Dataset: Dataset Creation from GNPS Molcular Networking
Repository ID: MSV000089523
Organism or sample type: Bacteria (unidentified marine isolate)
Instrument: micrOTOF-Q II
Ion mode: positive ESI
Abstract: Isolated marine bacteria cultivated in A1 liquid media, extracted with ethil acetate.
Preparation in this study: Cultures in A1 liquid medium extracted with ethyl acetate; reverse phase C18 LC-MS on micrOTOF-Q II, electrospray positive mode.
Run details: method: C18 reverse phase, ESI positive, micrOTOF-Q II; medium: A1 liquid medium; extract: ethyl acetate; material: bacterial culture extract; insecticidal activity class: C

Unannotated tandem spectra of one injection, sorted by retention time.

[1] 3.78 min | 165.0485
mz,intensity
103.0441,9
104.0455,100
105.0353,41
106.9575,30
107.0492,27
120.0872,43
121.0922,23
123.0539,24
124.0561,6
132.0473,44
135.0579,24
148.0678,29

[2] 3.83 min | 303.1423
mz,intensity
91.0423,22
91.9808,27
96.0803,27
99.0771,41
111.0387,66
115.9764,27
122.0715,33
123.0717,86
130.0650,68
134.0558,66
135.0569,52
139.1167,49
158.0616,100
197.1119,51
204.0994,62
256.1104,37
259.0497,34
259.2355,25
261.1018,79
269.1973,58
283.1887,40
283.8636,26
284.0841,56
285.1051,68
287.0592,41
287.2030,88
291.0638,64
301.1073,59

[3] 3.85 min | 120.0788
mz,intensity
109.5387,100

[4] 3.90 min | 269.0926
mz,intensity
78.9031,18
97.0266,40
98.0916,39
106.0789,39
107.0434,100
111.0525,66
121.0755,46
124.0396,39
126.0615,50
127.0554,24
130.0741,37
133.0748,41
173.0678,41
187.2098,37
251.9708,53
252.0751,39
263.0971,33
267.1105,48

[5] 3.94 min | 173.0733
mz,intensity
100.0712,8
102.0432,100
103.0589,36
104.0485,19
109.0453,12
113.0502,15
117.0545,22
126.0338,18
128.0496,32
129.0506,13
130.0625,98
133.8859,4
140.0131,11
144.9470,5
156.0881,14
160.1458,7

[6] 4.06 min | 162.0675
mz,intensity
82.9709,10
93.0375,19
99.0069,10
102.0378,5
106.0615,9
107.0089,4
118.0390,10
120.0527,100
121.0537,12
135.0635,8

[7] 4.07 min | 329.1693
mz,intensity
96.0731,3
97.0341,5
98.9813,6
106.0697,4
109.0752,17
110.0783,3
121.0946,4
123.0838,9
127.0527,4
133.0649,4
137.1067,3
155.0924,4
158.0626,4
244.9598,3
265.0792,3
267.1787,4
268.1598,3
278.1134,2
280.0850,4
285.2181,3
295.0692,3
296.1053,2
305.0437,3
310.1522,4
311.1554,11
312.1029,4
327.1712,8
329.1678,100

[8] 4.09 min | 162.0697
mz,intensity
90.0222,14
91.0474,4
93.0373,12
103.0597,21
104.0457,4
105.0620,28
108.0367,22
115.0526,22
117.0617,8
118.0399,24
120.0568,100
121.0538,32
124.8356,7
145.0611,15

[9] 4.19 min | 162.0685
mz,intensity
93.0396,25
103.0394,10
104.0269,5
105.0672,9
118.0316,3
120.0549,100
121.0534,9
122.0396,5
129.0517,5
136.0479,4

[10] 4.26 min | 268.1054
mz,intensity
97.0864,8
103.0514,14
104.0510,10
105.0647,14
108.0448,12
110.0331,14
112.0727,15
113.0395,13
122.0735,11
123.0697,13
130.0626,100
131.0638,27
133.9652,3
143.0755,7
158.0546,30
179.0650,11
249.0899,11
250.0886,6

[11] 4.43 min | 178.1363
mz,intensity
95.0154,37
97.0696,33
103.0474,100
105.0471,54
106.0672,28
109.0881,21
110.0100,25
110.0595,29
111.0855,13
118.0555,21
120.0651,73
121.0713,31
130.0659,51
131.0690,25
134.0767,9
136.0670,7

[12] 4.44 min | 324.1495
mz,intensity
95.0575,6
110.0694,26
118.0637,8
123.0707,6
129.9425,3
130.0637,11
132.1001,1
139.0964,5
203.9664,6
207.0050,7
265.0520,6
274.2102,8
279.1142,5
279.9027,2
280.1303,6
289.1169,7
293.0801,7
294.1204,9
294.7175,2
296.9745,3
297.1331,5
302.0149,6
306.1423,11
306.9531,2
307.2658,3
320.3581,2
322.1359,21
324.1504,100

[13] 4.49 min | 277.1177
mz,intensity
91.0493,14
92.0471,10
94.0425,6
96.0729,10
107.0456,100
108.0429,13
109.0719,6
111.0463,4
114.0509,19
115.0760,10
119.0428,20
120.0383,13
123.0753,9
136.0593,8
137.0866,7
164.0830,9
172.0749,9
259.9065,5
261.1333,6
265.7904,3
275.1293,7
275.2230,4

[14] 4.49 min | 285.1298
mz,intensity
83.0623,2
91.0621,2
93.0394,10
95.0532,4
97.0817,3
98.0588,2
103.0509,14
104.0532,4
109.0476,2
110.0749,21
111.0692,3
114.0394,3
120.0814,6
122.0821,3
130.0672,12
144.0824,3
151.9310,2
158.0703,2
159.0651,2
163.1475,2
167.0647,3
184.0685,2
257.1436,6
258.1366,4
266.1305,2
267.1205,3
268.1084,7
285.1337,100

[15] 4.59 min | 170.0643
mz,intensity
106.0622,100
106.9950,9
107.0733,38
108.0432,25
110.0586,42
115.0502,28
116.0467,24
139.0372,40
152.0458,32
161.9498,5

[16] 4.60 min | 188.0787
mz,intensity
94.0639,16
95.0633,6
96.0792,6
97.0067,95
98.0145,11
99.0221,57
100.0265,5
102.0373,5
103.0489,4
104.0449,8
105.0579,9
106.0641,100
107.0734,58
108.0758,6
112.0170,14
115.0498,8
118.0684,4
124.0126,6
126.0318,5
128.0500,3
131.0597,3
138.0393,34
139.0462,24
140.0533,40
146.0645,4
152.0517,13
153.0470,3
170.0653,59

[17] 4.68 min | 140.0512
mz,intensity
86.9974,12
96.0725,50
108.0798,46
109.0701,13
110.0751,45
115.0532,17
121.0739,100
123.8398,6

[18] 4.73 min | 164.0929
mz,intensity
66.0881,19
91.0493,58
94.0360,33
102.0451,29
103.0495,48
105.0743,100
106.0584,44

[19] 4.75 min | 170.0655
mz,intensity
97.0006,21
98.0958,100
100.0841,30
107.0722,45
111.0480,30
115.0452,28
126.0580,5
128.0443,27
128.1546,9
139.0919,32
140.0522,24
143.0769,21
155.0302,26

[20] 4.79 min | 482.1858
mz,intensity
101.0525,32
259.1065,37
267.0898,40
271.0686,50
272.1007,35
279.0964,83
298.0271,39
307.1783,37
311.0455,41
315.0935,46
335.1347,41
342.1101,46
347.0654,38
350.1181,41
356.0608,37
393.1082,32
410.1931,41
412.1465,91
413.1509,100
433.1767,39
435.1517,40
438.1410,65
439.1599,33
440.1163,33
448.0554,38
465.2832,48
480.1786,73
482.1839,43

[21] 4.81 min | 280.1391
mz,intensity
93.0435,7
94.0353,17
95.0868,5
97.0687,6
98.0550,4
99.0384,20
101.0586,5
103.0475,24
105.0337,5
108.0529,8
109.0286,4
120.0440,38
121.0513,25
123.0784,20
129.9763,4
130.0623,100
134.0501,5
137.0464,4
144.0716,5
149.0670,7
152.0299,4
158.0557,17
162.0879,7
164.0925,69
165.0939,17
185.1295,6
237.1227,5
280.1352,30

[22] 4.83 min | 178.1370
mz,intensity
91.0533,5
93.0483,6
94.0570,10
97.0718,11
102.0396,5
103.0522,9
104.0502,12
105.0645,6
106.0633,23
107.0620,13
108.0800,70
109.0785,27
110.0813,10
118.0673,7
119.0617,15
121.0742,25
122.0770,15
123.0900,7
131.0710,11
132.0700,7
133.0768,16
134.0907,8
135.0903,41
136.0997,5
137.1086,8
149.1030,6
176.1199,5
178.1345,100

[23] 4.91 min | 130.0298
mz,intensity
112.0256,100
113.0233,16
114.0218,23
114.7192,3

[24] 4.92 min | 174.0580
mz,intensity
102.0505,21
103.0512,81
105.0577,15
108.0430,14
112.0153,7
114.0252,13
116.0446,9
117.0366,13
118.0560,12
128.0511,24
130.0653,100
130.1561,7
131.0574,10
133.8584,5
146.0632,7
148.0113,13
158.0855,13
161.0471,12
174.0592,12

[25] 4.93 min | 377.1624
mz,intensity
106.0583,39
119.0524,30
122.0780,51
123.0763,59
124.0794,80
130.0705,36
177.9816,44
248.0786,33
272.0551,59
285.1318,36
288.0623,30
300.2611,38
310.1038,50
313.0411,44
319.0378,61
319.7319,30
332.1577,38
334.3120,46
336.0882,28
339.0028,31
343.1974,63
347.1403,52
359.0796,35
359.2708,48
360.1358,36
361.1959,65
375.1533,100
375.2547,35

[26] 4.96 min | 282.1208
mz,intensity
103.0504,20
121.0437,6
128.0538,5
130.0634,100
131.0616,9
158.0598,14
159.0682,5
164.0892,5
180.0605,3
265.1035,4
280.1039,3
282.1221,16

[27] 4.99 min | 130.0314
mz,intensity
51.8401,6
77.2640,12
79.1320,7
112.0223,100
112.5114,9
113.0207,15
114.0174,29

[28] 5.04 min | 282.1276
mz,intensity
95.0492,5
96.0693,4
103.0581,10
104.0542,6
125.0647,7
130.0623,100
131.0657,5
133.0982,3
135.0206,3
144.0535,5
147.0794,4
158.0562,15
159.8656,5
262.1252,3
263.1145,11
264.1256,5
265.1181,5
266.0945,4
280.0782,7

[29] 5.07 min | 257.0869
mz,intensity
91.0483,37
94.0553,47
95.0870,32
103.0514,49
107.0374,46
109.1467,22
110.0677,39
111.0419,60
113.0292,56
117.0569,37
130.0663,95
130.1547,33
132.9842,40
137.0767,39
156.0233,35
159.0766,12
255.0886,14
257.0902,100

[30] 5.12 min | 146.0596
mz,intensity
89.0300,3
91.0504,24
99.0187,15
101.0356,7
103.0590,12
104.0430,35
105.0548,9
113.0462,13
117.0560,22
118.0594,36
127.0321,10
128.0468,12
146.0616,100

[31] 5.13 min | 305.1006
mz,intensity
94.0574,14
97.0057,11
107.0564,17
111.0274,17
112.0896,20
122.0671,19
123.0795,10
125.0685,14
128.0808,12
144.0652,17
156.0455,19
159.0648,20
164.0852,16
172.1484,20
259.1071,14
263.0091,15
263.0968,17
268.1475,16
275.0961,10
277.1154,100
285.0248,12
286.1157,19
286.9413,18
287.1064,26
288.1226,14
288.2146,17
291.9376,10
303.1028,27

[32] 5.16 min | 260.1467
mz,intensity
93.0493,3
95.0802,4
105.0717,5
107.0435,10
108.0463,9
109.0730,5
113.0188,4
114.9448,2
115.0491,7
116.0448,4
116.9306,3
117.1066,4
120.0527,3
121.0437,7
122.0616,12
123.0804,12
126.0359,3
126.9789,2
128.0527,3
130.0657,11
134.0491,5
146.0617,7
164.0909,6
176.2066,2
191.0274,5
252.0607,4
258.1146,3
260.1469,100

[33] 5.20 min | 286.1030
mz,intensity
96.0398,6
97.0059,5
103.0498,5
104.0562,4
111.0390,5
116.0694,5
117.0653,3
119.0572,5
120.0812,4
129.9698,8
130.0661,100
130.8721,3
131.0638,15
133.0461,4
135.0601,5
139.0331,5
149.1030,3
158.0632,14
159.0683,8
160.0752,6
265.1817,4
266.0796,5
267.0897,4
269.0849,6
270.0577,4
271.1071,8
284.1213,9

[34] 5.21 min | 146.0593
mz,intensity
91.0499,15
91.8730,2
98.0041,4
102.0801,7
104.0469,14
105.0454,6
117.0556,30
117.9878,1
118.0610,11
119.0671,8
122.0461,1
122.8843,2
128.0696,4
146.0619,100

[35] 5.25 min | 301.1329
mz,intensity
97.0284,2
104.0851,2
107.0558,5
108.0810,6
109.0868,2
115.0501,14
117.0701,4
122.0511,5
123.0475,6
128.0414,3
130.0646,5
131.0642,5
133.0621,5
144.0786,21
145.0823,8
146.8465,2
157.9557,2
251.1171,2
251.7934,2
256.1205,5
270.1268,4
281.0482,5
282.0925,7
284.0975,5
285.1123,5
285.1898,4
288.0738,10
301.1318,100

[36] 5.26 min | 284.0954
mz,intensity
99.0395,4
103.0547,15
105.0327,8
110.0335,5
111.0629,5
111.9516,3
113.0381,4
116.0592,4
117.0450,4
120.0430,4
124.0752,3
129.0559,8
130.0647,100
131.0663,4
134.1039,3
143.0620,5
147.1224,4
158.0594,22
162.0489,3
165.0775,3
252.1225,4
267.1035,5
282.1051,7

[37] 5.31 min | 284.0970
mz,intensity
103.0503,19
110.0068,4
110.0732,7
129.0339,3
130.0618,100
131.0664,11
142.0574,5
158.0642,9
159.0630,5
192.0712,7
193.1005,5
197.0622,4
257.1050,5
264.0963,4
265.0879,6
266.0891,6
267.0993,4
268.1205,9
282.1198,12
284.0987,9

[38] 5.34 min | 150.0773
mz,intensity
94.0593,16
102.0437,46
103.0533,33
106.0591,46
108.0764,18
115.0527,18
116.0569,46
117.9625,9
126.0588,29
130.0607,55
134.0576,100
134.1794,5

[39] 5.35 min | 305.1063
mz,intensity
97.0013,7
110.0668,2
111.0320,2
122.0673,9
123.0762,8
129.0534,1
130.0688,2
259.1031,1
260.0808,2
277.1108,41
278.1132,10
279.1187,1
285.1047,2
288.0854,3
289.1093,2
303.0874,2
305.1078,100

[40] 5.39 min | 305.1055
mz,intensity
97.0063,7
105.0524,2
110.0739,2
111.0306,3
122.0702,4
123.0783,8
260.0771,1
262.1266,1
277.1121,40
278.1139,9
279.0962,2
287.1324,2
305.1070,100

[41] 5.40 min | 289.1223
mz,intensity
94.0373,4
104.0424,3
110.0341,4
115.0593,9
117.0555,4
122.0698,4
123.0783,3
128.0890,3
131.9813,5
139.1100,4
144.0734,3
145.0722,5
156.0767,4
183.0943,3
206.0848,4
253.0937,9
261.0891,4
269.1218,4
270.0988,3
270.2767,4
270.9019,3
271.1127,16
272.1300,4
286.9267,3
287.1460,82
289.1220,100

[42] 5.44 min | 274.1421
mz,intensity
94.0638,5
102.0489,6
103.0951,8
105.0551,3
109.0798,4
110.0356,11
111.0284,6
119.1056,6
122.0479,6
128.0456,7
129.0622,9
130.0622,100
131.0664,19
132.1445,3
133.0479,7
137.0827,6
154.0845,6
158.0611,29
159.0835,4
160.0879,4
210.1033,7
238.1114,3
256.0908,6
257.0876,7
258.1140,7
272.0050,3
272.1081,8

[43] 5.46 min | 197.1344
mz,intensity
85.0085,22
94.0559,86
95.0828,36
96.0760,42
97.0637,32
97.9510,13
98.0630,53
103.0436,33
106.0610,18
107.0397,31
108.0725,37
108.9621,56
109.0726,31
110.0810,43
113.9331,22
117.0741,34
121.0114,38
121.0755,11
122.0533,30
123.1014,100
124.0725,31
125.0599,24
135.0895,25
136.1040,30
137.0653,26
148.0772,27
161.1140,8
195.0203,12

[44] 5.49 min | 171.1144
mz,intensity
90.9971,4
95.0130,26
96.0737,18
97.0597,4
98.0067,21
98.0993,29
101.9576,9
102.0433,42
108.0847,13
112.0204,21
114.0882,100
115.0454,34
126.0701,17
128.0407,20
129.0543,70
133.0498,22
143.1163,29
148.0683,18

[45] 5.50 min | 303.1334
mz,intensity
107.0467,4
115.0638,9
122.0714,5
123.0736,10
130.0623,7
195.0946,3
261.1271,5
277.1125,11
285.1223,100
286.1235,34
287.1226,4
303.1305,43

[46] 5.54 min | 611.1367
mz,intensity
97.0348,27
256.0709,23
261.1334,23
281.0984,27
290.1861,22
327.0437,26
329.0706,22
333.0416,27
336.1259,27
348.0886,31
348.9340,23
349.1034,29
350.0656,43
351.0255,100
352.0961,33
353.1264,60
354.1462,39
356.0570,60
366.0373,23
367.1178,28
369.1285,31
390.1081,26
392.0275,25
413.1440,38
445.0849,23
483.1445,25
500.1706,23
515.8988,22

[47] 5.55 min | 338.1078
mz,intensity
95.0688,39
97.0474,28
98.0610,40
107.0578,41
108.0538,22
109.0677,22
130.0615,17
194.1112,24
229.1370,22
255.0804,17
260.0952,17
261.1323,35
262.1005,18
266.9541,19
269.8470,15
273.0722,41
275.1167,41
279.0563,21
280.0988,29
290.1118,21
292.1355,23
298.0780,30
303.1216,19
318.1546,14
319.1710,15
321.1372,33
333.0735,22
336.1013,100

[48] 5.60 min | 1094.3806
mz,intensity
261.1210,4
315.0333,5
316.0445,10
330.0248,5
331.0569,4
333.0575,12
334.0592,4
348.0446,6
356.0599,4
364.0364,3
371.0517,6
452.0734,3
468.1015,10
573.1804,5
574.1597,11
575.1555,100
576.1615,22
577.1729,8
590.1234,3
616.1786,6
617.1801,4
834.2664,16
835.2757,22
836.2642,8
838.2260,5
852.2783,24
853.2723,12
854.2745,4

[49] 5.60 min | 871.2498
mz,intensity
314.0733,6
315.0333,11
332.0354,5
333.0508,8
335.0478,6
351.0233,33
352.0258,27
353.0136,100
354.0189,30
357.0497,7
392.0407,12
393.0312,7
394.0896,5
395.0287,6
398.1619,5
417.0353,7
483.5687,6
488.0390,7
527.0981,8
597.0945,6
611.1135,11
612.1610,13
613.1313,51
614.1497,24
615.1521,6
618.5484,11
635.0439,6
641.1529,6

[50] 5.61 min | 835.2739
mz,intensity
315.0313,30
317.0429,17
332.0491,24
333.0748,47
334.0634,22
335.0747,24
351.0129,100
352.0089,20
355.0243,16
356.0728,15
357.0667,30
370.0568,20
398.0792,30
413.6567,16
438.1259,15
470.0776,14
487.2833,14
512.9775,20
574.6329,16
575.1479,26
576.1669,80
577.1593,63
578.0956,25
579.0645,17
593.1500,39
595.1801,15
596.1685,26
617.1708,28

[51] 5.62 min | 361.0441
mz,intensity
91.0469,10
95.0819,12
100.0709,12
107.0502,11
110.0708,10
122.0650,10
123.0786,9
130.1508,16
137.0890,9
153.0740,10
214.2027,10
253.0872,18
257.1336,9
261.1155,21
282.1150,9
286.0593,11
289.0481,11
294.1256,22
314.1225,9
315.0407,25
316.1386,11
317.1282,9
321.1102,14
333.0519,100
339.1071,20
343.1393,18
356.0782,10
359.1544,14
